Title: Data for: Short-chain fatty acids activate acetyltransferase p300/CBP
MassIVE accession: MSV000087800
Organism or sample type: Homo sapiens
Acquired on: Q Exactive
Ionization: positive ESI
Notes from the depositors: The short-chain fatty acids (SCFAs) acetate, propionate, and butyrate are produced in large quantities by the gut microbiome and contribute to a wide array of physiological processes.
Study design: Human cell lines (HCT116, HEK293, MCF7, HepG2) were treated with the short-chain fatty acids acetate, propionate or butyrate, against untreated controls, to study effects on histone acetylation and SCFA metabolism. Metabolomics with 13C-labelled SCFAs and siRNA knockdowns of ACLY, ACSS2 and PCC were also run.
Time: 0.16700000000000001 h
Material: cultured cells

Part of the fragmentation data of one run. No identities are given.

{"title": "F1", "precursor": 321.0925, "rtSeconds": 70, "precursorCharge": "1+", "data": [[234.043, 3], [233.040, 51], [229.009, 15], [219.025, 5], [62.983, 100]]}

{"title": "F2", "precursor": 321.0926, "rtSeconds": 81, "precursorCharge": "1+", "data": [[233.040, 46], [229.008, 12], [219.026, 4], [62.983, 100]]}

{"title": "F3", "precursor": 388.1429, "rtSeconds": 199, "data": [[294.966, 7], [278.957, 11], [278.946, 22], [277.958, 5], [277.944, 12], [276.956, 53], [275.948, 100], [183.952, 4], [165.941, 4], [112.022, 48]]}

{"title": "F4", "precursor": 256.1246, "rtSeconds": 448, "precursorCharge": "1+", "data": [[256.125, 100], [241.022, 6], [238.276, 6], [238.134, 43], [144.069, 8], [62.888, 5]]}

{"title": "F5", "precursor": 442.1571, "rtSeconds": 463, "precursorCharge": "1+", "data": [[442.157, 100], [397.155, 9], [396.152, 31], [294.081, 4], [278.110, 3], [262.091, 5]]}

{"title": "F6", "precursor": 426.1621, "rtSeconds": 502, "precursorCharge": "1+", "data": [[426.162, 100], [381.160, 8], [380.157, 32], [294.081, 3], [278.110, 1], [262.091, 4]]}

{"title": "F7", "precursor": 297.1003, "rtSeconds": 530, "data": [[297.100, 100], [278.098, 4], [271.111, 5], [271.080, 24], [270.102, 5], [225.074, 17], [217.107, 5], [211.058, 34], [210.902, 4], [192.007, 4], [172.089, 4], [133.065, 5]]}

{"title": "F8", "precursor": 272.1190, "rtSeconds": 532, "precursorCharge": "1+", "data": [[272.295, 5], [272.119, 100]]}

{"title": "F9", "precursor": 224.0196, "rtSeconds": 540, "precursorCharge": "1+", "data": [[224.020, 38], [222.024, 100], [190.037, 4], [189.045, 3], [189.029, 4], [187.033, 4], [113.010, 43], [112.018, 21], [111.014, 66], [80.050, 3], [67.043, 4]]}

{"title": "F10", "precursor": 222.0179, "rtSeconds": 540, "data": [[188.041, 9], [187.033, 9], [142.986, 4], [113.010, 4], [112.017, 5], [111.014, 100], [67.043, 4]]}

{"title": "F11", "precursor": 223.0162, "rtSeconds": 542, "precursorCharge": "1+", "data": [[223.017, 37], [221.021, 100], [113.010, 5], [112.018, 6], [111.014, 40]]}

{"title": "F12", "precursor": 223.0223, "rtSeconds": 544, "data": [[221.021, 100], [113.010, 3], [112.018, 4], [111.014, 23]]}
